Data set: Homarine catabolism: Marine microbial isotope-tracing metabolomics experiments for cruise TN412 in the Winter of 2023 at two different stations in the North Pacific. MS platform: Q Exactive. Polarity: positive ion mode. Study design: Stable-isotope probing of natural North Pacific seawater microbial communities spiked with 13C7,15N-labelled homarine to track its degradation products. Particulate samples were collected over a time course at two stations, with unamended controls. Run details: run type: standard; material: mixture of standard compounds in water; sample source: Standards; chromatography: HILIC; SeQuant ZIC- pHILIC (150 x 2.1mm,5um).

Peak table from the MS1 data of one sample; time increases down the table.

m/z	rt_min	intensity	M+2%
96.081	16.69	4.1e4	-
111.040	16.69	3.6e4	-
105.045	16.69	2.9e4	-
124.051	16.69	2.7e4	-
117.103	16.69	2.2e4	-
145.097	16.71	5.5e4	-
280.003	16.71	2.5e4	-
222.113	16.71	2.4e4	-
84.045	16.71	2.2e4	-
226.104	16.72	7.2e4	-
196.093	16.72	5.5e4	-
207.098	16.72	4.6e4	-
353.936	16.72	2.3e4	-
128.071	16.74	8.2e4	-
116.989	16.75	5.1e4	-
70.066	16.77	1.0e5	-
83.536	16.77	5.9e4	-
71.030	16.77	2.9e4	-
171.138	16.77	2.9e4	-
115.087	16.78	8.5e4	-
240.998	16.78	2.9e4	-
199.006	16.78	2.3e4	-
480.940	16.78	2.3e4	-
95.546	16.80	2.4e4	-
152.128	16.83	3.5e4	-
101.028	16.83	2.9e4	-
134.101	16.85	3.2e4	-
712.879	16.85	2.4e4	-
354.978	16.86	2.3e4	-
269.163	16.88	7.1e4	-
115.087	16.88	4.4e4	-
308.991	16.92	4.8e4	-
353.981	16.92	2.4e4	-
352.980	16.94	4.7e4	-
135.085	16.95	5.9e4	-
454.961	16.95	3.0e4	-
87.056	16.95	2.8e4	-
166.050	16.97	2.2e4	-
279.001	16.99	4.3e4	-
101.028	16.99	2.7e4	-
114.559	16.99	2.7e4	-
84.064	16.99	2.6e4	-
135.102	17.00	5.0e4	-
394.007	17.00	2.3e4	-
110.097	17.02	2.7e4	-
93.041	17.02	2.3e4	-
259.008	17.02	2.2e4	-
153.091	17.03	2.8e4	-
151.097	17.03	2.4e4	-
118.035	17.05	1.3e5	-
143.040	17.05	9.4e4	-
143.107	17.05	2.6e4	-
731.854	17.05	2.4e4	-
647.884	17.06	4.3e4	-
126.035	17.06	2.4e4	-
97.065	17.06	2.4e4	-
233.981	17.08	3.1e4	-
195.975	17.08	2.6e4	-
140.021	17.08	2.5e4	-
97.077	17.08	2.4e4	-
129.077	17.09	3.0e4	-
140.107	17.09	2.5e4	-
105.074	17.09	2.3e4	-
67.042	17.09	2.2e4	-
95.050	17.11	1.5e5	-
102.034	17.11	4.2e4	-
83.039	17.13	3.0e4	-
226.180	17.13	2.5e4	-
733.853	17.14	3.2e4	-
650.884	17.16	2.5e4	-
400.244	17.16	2.5e4	-
184.057	17.16	2.5e4	-
101.028	17.20	3.0e4	-
122.072	17.20	2.6e4	-
544.939	17.25	3.2e4	-
123.067	17.28	3.7e4	-
475.935	17.30	2.7e4	-
94.546	17.31	1.4e5	-
87.056	17.31	2.8e4	-
60.058	17.31	2.7e4	-
280.999	17.33	2.3e4	-
83.038	17.34	4.9e4	-
353.981	17.34	2.5e4	-
80.050	17.36	7.7e4	-
605.893	17.37	2.9e4	-
284.988	17.37	2.2e4	-
712.879	17.37	2.2e4	-
73.065	17.39	6.4e4	-
312.113	17.40	4.4e4	-
118.123	17.40	4.2e4	-
731.854	17.40	2.5e4	-
118.035	17.42	1.4e5	-
229.072	17.43	2.9e4	-
124.004	17.47	2.2e4	-
111.081	17.48	2.4e4	-
239.985	17.50	7.7e4	-
99.532	17.54	2.8e4	-
77.039	17.56	5.2e4	-
215.164	17.56	2.7e4	-
93.070	17.57	6.3e4	-
280.999	17.57	2.3e4	-
214.971	17.59	4.8e4	-
124.051	17.59	3.2e4	-
101.028	17.59	3.1e4	-
123.117	17.61	2.7e4	-
112.051	17.61	2.4e4	-
166.050	17.61	2.2e4	-
415.982	17.64	3.8e4	-
183.102	17.64	2.3e4	-
284.295	17.65	4.8e4	-
98.978	17.65	3.1e4	-
94.546	17.67	9.4e4	-
398.968	17.67	2.8e4	-
319.114	17.67	2.8e4	-
105.045	17.67	2.5e4	-
712.879	17.67	2.2e4	-
112.062	17.74	4.2e4	-
336.326	17.74	3.0e4	-
164.136	17.74	2.8e4	-
240.986	17.74	2.4e4	-
84.045	17.76	2.6e4	-
280.003	17.76	2.5e4	-
650.885	17.76	2.3e4	-
324.077	17.78	2.9e4	-
628.909	17.79	2.5e4	-
95.546	17.79	2.4e4	-
157.029	17.79	2.3e4	-
171.138	17.82	3.1e4	-
124.051	17.82	3.0e4	-
151.097	17.84	2.2e4	-
284.988	17.85	2.6e4	-
184.057	17.85	2.2e4	-
320.109	17.87	2.6e4	-
94.546	17.90	1.1e5	-
80.980	17.91	2.5e4	-
240.142	17.91	2.4e4	-
211.169	17.91	2.4e4	-
525.895	17.93	2.2e4	-
149.117	17.95	6.6e4	-
192.954	17.95	2.6e4	-
199.006	17.95	2.3e4	-
177.055	17.96	4.8e4	-
144.052	17.96	2.4e4	-
710.880	17.96	2.2e4	-
88.051	17.98	3.0e4	-
105.074	17.99	2.7e4	-
171.102	17.99	2.5e4	-
186.185	17.99	2.3e4	-
84.064	17.99	2.2e4	-
142.048	18.01	2.6e4	-
77.039	18.02	5.1e4	-
255.985	18.04	2.3e4	-
115.076	18.07	2.6e4	-
197.995	18.09	4.4e4	-
170.068	18.10	2.4e4	-
94.546	18.12	1.1e5	-
307.957	18.15	2.9e4	-
280.999	18.15	2.3e4	-
74.061	18.19	1.0e5	-
101.028	18.22	2.6e4	-
475.935	18.24	2.8e4	-
123.007	18.24	2.7e4	-
152.128	18.24	2.4e4	-
257.267	18.29	3.2e4	-
524.897	18.29	2.6e4	-
320.109	18.29	2.4e4	-
650.884	18.33	2.3e4	-
118.035	18.38	1.5e5	-
339.264	18.38	2.2e4	-
181.122	18.40	2.5e4	-
648.885	18.41	3.8e4	-
604.896	18.41	2.8e4	-
438.998	18.44	2.5e4	-
215.972	18.44	2.2e4	-
240.986	18.46	2.9e4	-
733.852	18.47	2.2e4	-
112.062	18.52	6.9e4	-
124.051	18.52	3.6e4	-
156.983	18.52	3.0e4	-
108.045	18.52	2.4e4	-
212.938	18.52	2.3e4	-
182.024	18.52	2.3e4	-
119.069	18.54	1.5e5	-
70.066	18.54	6.7e4	-
96.056	18.55	2.6e4	-
268.993	18.55	2.4e4	-
83.038	18.57	5.6e4	-
93.070	18.60	4.5e4	-
96.081	18.60	4.1e4	-
222.112	18.60	2.5e4	-
251.135	18.60	2.5e4	-
192.954	18.60	2.4e4	-
234.134	18.60	2.3e4	-
339.264	18.62	2.5e4	-
163.033	18.63	2.4e4	-
151.097	18.63	2.2e4	-
94.546	18.65	1.0e5	-
165.064	18.65	3.2e4	-
110.097	18.65	2.5e4	-
84.081	18.66	9.9e4	-
